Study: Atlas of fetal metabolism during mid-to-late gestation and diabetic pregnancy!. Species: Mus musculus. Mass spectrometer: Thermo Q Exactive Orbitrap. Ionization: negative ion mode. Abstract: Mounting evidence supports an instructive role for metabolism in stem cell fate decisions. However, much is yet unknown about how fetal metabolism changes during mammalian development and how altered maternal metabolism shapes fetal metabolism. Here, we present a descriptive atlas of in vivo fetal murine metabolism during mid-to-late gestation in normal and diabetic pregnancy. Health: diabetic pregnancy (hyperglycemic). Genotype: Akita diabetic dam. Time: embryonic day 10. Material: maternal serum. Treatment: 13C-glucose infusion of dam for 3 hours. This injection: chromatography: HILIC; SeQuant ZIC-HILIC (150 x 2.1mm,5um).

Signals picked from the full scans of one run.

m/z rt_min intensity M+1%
301.054 11.39 1.1e4 -
373.109 11.39 1.0e4 -
319.051 11.39 9.9e3 -
184.945 11.39 9.8e3 -
323.067 11.39 9.3e3 -
162.892 11.45 2.6e4 -
237.870 11.45 2.5e4 -
160.891 11.45 1.8e4 -
159.892 11.45 1.7e4 -
236.869 11.45 1.5e4 -
156.893 11.45 1.5e4 -
158.892 11.45 1.0e4 -
161.892 11.45 1.0e4 -
265.077 11.45 1.0e4 -
164.894 11.45 9.0e3 -
182.956 11.51 8.5e4 -
174.945 11.51 5.6e4 -
308.056 11.51 4.2e4 -
240.870 11.51 4.2e4 -
136.960 11.51 3.8e4 -
238.869 11.51 2.9e4 -
248.022 11.51 2.2e4 -
234.871 11.51 2.2e4 -
222.914 11.51 1.7e4 -
242.872 11.51 1.5e4 -
239.870 11.51 1.4e4 -
145.948 11.51 1.1e4 -
216.914 11.51 1.1e4 -
175.086 11.51 1.0e4 -
274.905 11.51 9.9e3 -
134.924 11.51 9.8e3 -
176.941 11.57 7.4e4 14
204.912 11.57 3.1e4 -
242.913 11.57 1.7e4 -
152.970 11.57 1.7e4 -
134.971 11.57 1.6e4 -
192.918 11.57 1.5e4 -
290.028 11.57 1.3e4 -
236.920 11.57 1.1e4 -
312.901 11.57 1.0e4 -
214.938 11.57 1.0e4 -
214.925 11.57 9.8e3 -
262.902 11.57 8.8e3 -
136.948 11.63 7.7e4 15
156.942 11.63 4.7e4 -
268.070 11.63 3.0e4 -
228.931 11.63 2.8e4 -
196.927 11.63 2.5e4 -
254.918 11.63 2.3e4 -
152.925 11.63 1.9e4 -
180.951 11.63 1.8e4 -
238.896 11.63 1.1e4 -
290.016 11.63 1.1e4 -
300.902 11.63 1.1e4 -
185.941 11.63 9.7e3 -
140.964 11.69 1.6e5 -
180.957 11.69 7.2e4 14
118.950 11.69 6.5e4 -
158.942 11.69 6.1e4 -
132.983 11.69 5.0e4 -
246.929 11.69 3.3e4 -
194.939 11.69 3.0e4 -
172.975 11.69 2.9e4 -
286.012 11.69 2.0e4 -
238.947 11.69 1.4e4 -
133.983 11.69 1.3e4 -
189.957 11.69 1.1e4 -
224.946 11.69 1.1e4 -
216.933 11.69 1.1e4 -
272.018 11.69 1.0e4 -
194.951 11.69 9.9e3 -
240.889 11.69 9.5e3 -
188.938 11.75 6.6e4 -
224.914 11.75 3.6e4 -
158.974 11.75 3.2e4 -
320.894 11.75 1.9e4 -
148.960 11.75 1.7e4 -
156.938 11.75 1.7e4 -
206.936 11.75 1.6e4 -
134.980 11.75 1.5e4 -
174.916 11.75 1.4e4 -
234.931 11.75 1.3e4 -
282.905 11.75 1.2e4 -
264.907 11.75 1.1e4 -
231.991 11.75 1.1e4 -
316.910 11.75 1.0e4 -
198.923 11.75 1.0e4 -
260.891 11.75 9.9e3 -
244.905 11.75 9.4e3 -
188.953 11.75 9.3e3 -
182.896 11.81 7.3e4 -
94.955 11.81 1.4e4 -
394.076 11.81 1.0e4 -
178.902 11.81 1.0e4 -
349.044 11.87 1.1e4 -
345.028 11.87 1.1e4 -
305.036 11.92 2.5e4 -
153.065 11.92 1.7e4 -
327.030 11.92 1.2e4 -
303.012 11.92 1.0e4 -
265.044 11.99 5.3e4 -
145.049 11.99 4.3e4 -
216.927 11.99 3.6e4 -
285.037 11.99 2.3e4 -
246.991 11.99 1.7e4 -
182.982 11.99 1.6e4 -
251.962 11.99 1.2e4 -
429.165 11.99 1.1e4 -
237.133 11.99 1.1e4 -
203.087 12.04 2.9e5 -
145.116 12.04 5.4e4 -
205.085 12.04 4.6e4 -
223.087 12.04 4.6e4 -
269.060 12.04 4.2e4 -
287.038 12.04 4.2e4 -
359.093 12.04 3.9e4 36
397.166 12.04 2.8e4 -
245.053 12.04 2.7e4 -
419.148 12.04 2.7e4 -
433.130 12.04 2.5e4 -
267.035 12.04 2.3e4 -
154.060 12.04 2.1e4 -
385.014 12.04 2.1e4 -
343.033 12.04 1.9e4 -
389.173 12.04 1.7e4 -
413.131 12.04 1.7e4 -
145.085 12.04 1.7e4 -
192.910 12.04 1.5e4 -
565.239 12.04 1.5e4 -
381.075 12.04 1.4e4 -
531.108 12.04 1.3e4 -
363.019 12.04 1.2e4 -
476.143 12.04 1.2e4 -
145.073 12.04 1.2e4 -
427.125 12.04 1.1e4 -
455.125 12.04 1.1e4 -
172.096 12.04 1.1e4 -
196.902 12.04 1.1e4 -
217.015 12.04 9.7e3 -
185.089 12.10 3.5e5 6
313.184 12.10 3.2e5 14
237.123 12.10 3.2e5 14
319.062 12.10 2.8e5 9
194.904 12.10 2.8e5 -
265.056 12.10 2.7e5 7
331.182 12.10 2.6e5 19
169.097 12.10 2.0e5 -
229.079 12.10 1.5e5 -
371.174 12.10 9.9e4 21
411.148 12.10 7.9e4 22
251.061 12.10 7.5e4 -
117.927 12.10 6.1e4 -
241.085 12.10 5.9e4 -
353.177 12.10 5.5e4 -
433.142 12.10 5.3e4 -
459.277 12.10 5.1e4 31
291.203 12.10 4.8e4 -
291.054 12.10 4.7e4 -
212.088 12.10 4.7e4 -
269.072 12.10 4.6e4 -
146.094 12.10 4.5e4 -
325.160 12.10 4.4e4 -
243.074 12.10 4.1e4 -
340.182 12.10 4.0e4 -
115.919 12.10 3.9e4 -
345.058 12.10 3.7e4 -
356.185 12.10 3.7e4 -
351.181 12.10 3.4e4 -
334.140 12.10 3.2e4 -
347.160 12.10 3.1e4 -
204.088 12.10 3.0e4 -
293.175 12.10 3.0e4 -
499.269 12.10 2.7e4 -
118.049 12.10 2.6e4 -
437.146 12.10 2.6e4 -
281.030 12.10 2.6e4 -
579.236 12.10 2.5e4 -
114.932 12.10 2.4e4 -
427.007 12.10 2.4e4 -
272.882 12.10 2.4e4 -
245.022 12.10 2.3e4 -
182.944 12.10 2.3e4 -
278.919 12.10 2.1e4 -
120.011 12.10 2.0e4 -
329.158 12.10 2.0e4 -
199.068 12.10 1.7e4 -
447.006 12.10 1.5e4 -
201.063 12.10 1.4e4 -
517.267 12.10 1.4e4 -
423.036 12.10 1.4e4 -
457.018 12.10 1.4e4 -
349.030 12.10 1.3e4 -
411.166 12.10 1.3e4 -
165.063 12.10 1.3e4 -
453.122 12.10 1.3e4 -
357.025 12.10 1.2e4 -
327.048 12.10 1.2e4 -
188.091 12.10 1.1e4 -
143.081 12.10 1.1e4 -
367.040 12.10 1.0e4 -
445.018 12.10 1.0e4 -
286.933 12.10 9.6e3 -
613.091 12.10 9.5e3 -
316.889 12.10 9.5e3 -
243.080 12.16 8.7e4 16
182.954 12.16 7.9e4 -
219.065 12.16 6.6e4 -
145.077 12.16 5.7e4 -
195.904 12.16 3.8e4 -
145.142 12.16 3.1e4 -
184.951 12.16 2.6e4 -
185.077 12.16 2.0e4 -
252.080 12.16 1.9e4 -
396.164 12.16 1.5e4 -
170.081 12.16 1.5e4 -
118.925 12.16 1.4e4 -
301.063 12.16 1.2e4 -
146.044 12.16 1.1e4 -
171.076 12.16 1.1e4 -
379.041 12.16 1.0e4 -
557.259 12.16 1.0e4 -
307.027 12.16 8.9e3 -
309.052 12.21 4.5e4 19
261.078 12.21 2.2e4 -
145.104 12.21 2.0e4 -
445.004 12.21 1.5e4 -
356.896 12.21 1.2e4 -
389.022 12.21 1.1e4 -
466.999 12.21 9.9e3 -
367.027 12.21 8.8e3 -
209.008 12.27 6.1e4 -
182.930 12.27 3.5e4 -
260.909 12.33 1.1e4 -
182.927 12.38 1.7e4 -
169.085 12.38 1.0e4 -
152.070 12.38 9.0e3 -
341.190 12.44 3.1e4 -
341.178 12.44 1.3e4 -
173.129 12.55 4.6e4 -
184.967 12.55 4.6e4 -
173.097 12.55 4.0e4 -
173.041 12.55 3.5e4 -
315.044 12.55 2.6e4 -
315.032 12.55 2.2e4 -
271.074 12.55 1.9e4 -
372.068 12.55 1.1e4 -
395.046 12.55 1.1e4 -
406.160 12.55 9.5e3 -
131.081 12.61 4.4e5 5
369.196 12.61 2.8e5 14
347.214 12.61 2.4e5 15
271.080 12.61 1.0e5 9
253.076 12.61 9.5e4 13
293.062 12.61 8.4e4 -
174.100 12.61 8.3e4 -
521.325 12.61 7.7e4 27
369.184 12.61 7.0e4 21
178.058 12.61 6.1e4 -
257.086 12.61 5.9e4 -
279.068 12.61 5.9e4 -
391.178 12.61 5.2e4 -
229.061 12.61 4.4e4 -
211.059 12.61 4.1e4 -
156.076 12.61 4.0e4 -
373.064 12.61 3.9e4 -
391.166 12.61 3.8e4 26
445.191 12.61 3.5e4 -
319.047 12.61 3.1e4 -
451.041 12.61 2.7e4 -
293.050 12.61 2.5e4 -
222.083 12.61 2.4e4 -
543.308 12.61 2.3e4 -
377.036 12.61 2.3e4 -
355.054 12.61 2.2e4 -
467.173 12.61 2.1e4 -
104.998 12.61 1.8e4 -
196.056 12.61 1.6e4 -
407.047 12.61 1.5e4 -
262.076 12.61 1.3e4 -
385.172 12.61 1.3e4 -
273.060 12.61 1.2e4 -
475.146 12.61 1.0e4 -
489.156 12.61 9.9e3 -
395.033 12.61 9.3e3 -
213.083 12.67 1.7e5 9
235.078 12.67 9.5e4 -
183.029 12.67 7.6e4 -
384.191 12.67 6.5e4 18
173.127 12.67 5.3e4 -
173.080 12.67 4.3e4 -
301.049 12.67 3.8e4 -
251.093 12.67 2.5e4 -
362.146 12.67 2.3e4 -
295.032 12.67 2.0e4 -
173.072 12.67 1.6e4 -
295.041 12.67 1.2e4 -
173.087 12.67 1.1e4 -
485.024 12.67 1.0e4 -
335.024 12.67 9.4e3 -
476.995 12.67 9.4e3 -
138.986 12.72 3.6e4 -
251.052 12.72 1.3e4 -
311.066 12.72 1.3e4 -
473.010 12.72 1.0e4 -
213.185 12.72 8.9e3 -
887.303 12.78 1.9e4 76
455.013 12.78 1.7e4 -
94.991 12.84 1.3e5 -
182.898 12.84 7.7e4 -
163.986 12.84 1.4e4 -
276.931 12.89 8.0e4 -
335.901 12.89 1.1e4 -
220.935 12.95 6.2e4 -
336.897 12.95 3.5e4 -
164.982 12.95 2.8e4 -
242.960 12.95 1.8e4 -
380.904 12.95 1.5e4 -
300.902 12.95 1.2e4 -
178.966 12.95 1.0e4 -
137.990 12.95 9.5e3 -
198.953 13.01 1.4e5 -
317.873 13.01 1.5e4 -
227.099 13.01 1.2e4 -
241.964 13.01 1.1e4 -
187.119 13.06 2.6e5 7
112.936 13.06 1.7e5 -
209.100 13.06 3.5e4 -
316.910 13.06 2.1e4 -
277.930 13.06 1.6e4 -
302.927 13.06 1.2e4 -
358.879 13.06 1.2e4 -
252.980 13.06 1.1e4 -
264.942 13.06 1.0e4 -
258.920 13.13 8.4e4 -
275.934 13.13 2.2e4 -
219.939 13.13 2.1e4 -
199.952 13.13 1.5e4 -
338.893 13.13 1.4e4 -
337.897 13.13 1.1e4 -
182.987 13.19 7.1e4 -
298.912 13.19 7.0e4 19
197.956 13.19 3.6e4 -
297.916 13.19 1.9e4 -
160.968 13.19 1.7e4 -
278.926 13.19 1.6e4 -
398.871 13.19 1.0e4 -
360.887 13.19 9.6e3 -
260.928 13.24 2.0e4 -
256.944 13.24 1.7e4 -
320.895 13.30 3.0e4 -
182.942 13.30 1.2e4 -
376.877 13.30 1.1e4 -
94.991 13.36 1.8e5 -
280.903 13.36 2.0e4 -
184.951 13.36 1.9e4 -
196.927 13.36 1.5e4 -
180.951 13.36 1.2e4 -
254.981 13.42 5.6e4 -
152.970 13.42 2.4e4 -
257.924 13.42 2.2e4 -
317.910 13.42 8.8e3 -
136.948 13.54 4.9e4 -
176.941 13.54 4.9e4 15
182.930 13.54 3.1e4 -
184.935 13.60 1.5e4 -
174.916 13.60 1.1e4 -
94.982 13.60 1.0e4 -
152.925 13.66 1.2e4 -
286.012 13.66 1.1e4 -
319.898 13.66 1.0e4 -
134.980 13.72 1.9e4 -
297.152 13.72 1.1e4 -
114.932 13.72 9.5e3 -
182.936 13.77 9.0e4 -
138.931 13.77 2.9e4 -
94.969 13.77 1.7e4 -
240.895 13.77 1.2e4 -
260.860 13.77 1.1e4 -
342.864 13.77 1.1e4 -
260.873 13.83 1.3e5 -
118.941 13.83 6.9e4 -
282.854 13.83 3.5e4 -
300.852 13.83 3.0e4 -
278.870 13.83 2.0e4 -
280.859 13.83 1.3e4 -
378.842 13.83 1.2e4 -
276.846 13.83 1.2e4 -
169.086 13.83 1.0e4 -
358.849 13.83 9.6e3 -
322.847 13.83 9.1e3 -
182.987 13.89 6.8e4 -
358.836 13.95 4.1e4 -
311.168 13.95 2.2e4 -
318.857 14.01 4.6e5 -
158.924 14.01 1.2e5 -
340.838 14.01 8.6e4 -
182.896 14.01 7.6e4 -
178.914 14.01 5.1e4 -
362.821 14.01 2.7e4 -
184.893 14.01 2.5e4 -
